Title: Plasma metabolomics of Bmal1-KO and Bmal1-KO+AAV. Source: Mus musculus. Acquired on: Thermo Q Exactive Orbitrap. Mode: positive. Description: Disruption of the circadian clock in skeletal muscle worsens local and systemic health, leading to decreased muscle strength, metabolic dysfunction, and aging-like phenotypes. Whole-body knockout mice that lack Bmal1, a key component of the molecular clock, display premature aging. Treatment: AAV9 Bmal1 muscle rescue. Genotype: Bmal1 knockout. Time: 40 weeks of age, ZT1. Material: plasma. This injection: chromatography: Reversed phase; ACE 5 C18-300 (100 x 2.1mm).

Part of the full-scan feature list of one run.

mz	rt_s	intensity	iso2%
145.041	144	2.3e5	-
160.038	144	2.1e5	-
183.041	145	1.1e5	-
167.028	145	1.9e5	-
156.980	146	1.7e5	-
279.028	146	2.7e5	-
179.013	146	1.6e5	-
73.029	146	7.7e5	-
162.997	146	7.2e5	-
117.518	146	6.2e5	-
138.007	146	5.8e5	-
218.958	146	2.2e5	-
207.966	146	1.7e5	-
273.107	146	1.4e5	-
379.048	146	1.4e5	-
202.118	146	1.3e5	-
147.514	146	1.3e5	-
147.012	146	1.1e6	-
275.006	146	1.0e6	-
84.081	146	7.0e5	-
290.979	146	4.3e5	22
108.513	146	4.1e5	-
393.033	146	3.8e5	-
407.997	146	3.7e5	-
213.979	146	3.0e5	28
174.991	146	3.0e5	-
307.981	146	2.8e5	-
207.007	146	2.4e5	-
235.961	146	2.2e5	-
379.043	146	1.6e5	-
187.008	146	1.5e5	-
197.020	146	1.2e5	-
297.039	146	1.2e5	-
259.029	147	3.7e5	-
281.024	147	1.6e5	-
205.045	147	1.2e5	-
129.026	147	1.5e5	-
120.020	147	1.9e5	-
277.000	148	3.3e5	-
131.018	148	2.2e5	-
394.017	148	1.7e5	-
190.030	148	1.6e5	-
140.023	148	8.9e5	-
245.050	148	2.2e5	-
261.027	149	4.9e5	-
183.041	149	2.5e5	-
380.038	149	1.3e5	-
183.051	149	1.6e5	-
173.029	149	2.4e5	-
101.523	149	1.4e5	-
105.055	150	1.1e6	-
133.033	150	1.0e6	-
204.979	150	5.7e5	13
176.051	150	5.1e5	-
262.013	150	3.7e5	-
189.006	150	3.1e5	-
233.059	150	2.9e5	-
263.020	150	2.6e5	20
247.048	150	2.1e5	-
203.971	150	2.1e5	-
124.028	150	1.4e5	-
110.528	150	5.0e5	-
149.018	150	6.3e5	-
193.028	150	2.5e5	-
122.036	150	2.2e5	-
191.039	150	2.5e5	-
221.981	150	2.4e5	-
244.997	150	1.4e5	-
83.022	151	1.6e5	-
288.154	151	3.0e5	-
171.062	151	1.4e5	-
86.060	152	1.9e5	-
165.034	152	1.4e5	-
97.008	153	1.3e5	-
125.002	153	1.3e5	-
126.055	153	2.2e5	-
143.996	153	2.1e5	-
88.023	153	6.5e5	-
129.066	153	3.2e5	-
99.531	153	4.2e5	-
176.971	153	2.6e5	-
147.076	153	2.5e5	-
146.117	153	2.0e5	-
185.055	154	1.1e5	-
159.076	154	9.4e5	-
141.066	154	6.0e5	-
204.097	154	4.5e5	-
131.081	154	4.1e5	-
131.023	154	2.5e5	-
161.969	154	2.3e5	-
157.083	154	1.8e5	-
162.967	154	1.3e5	-
130.017	154	1.2e5	-
243.028	154	1.2e5	-
142.531	154	3.6e5	-
395.116	154	3.2e5	-
373.134	154	2.4e5	-
206.044	154	1.9e5	-
135.945	154	1.7e5	-
127.075	154	1.6e5	-
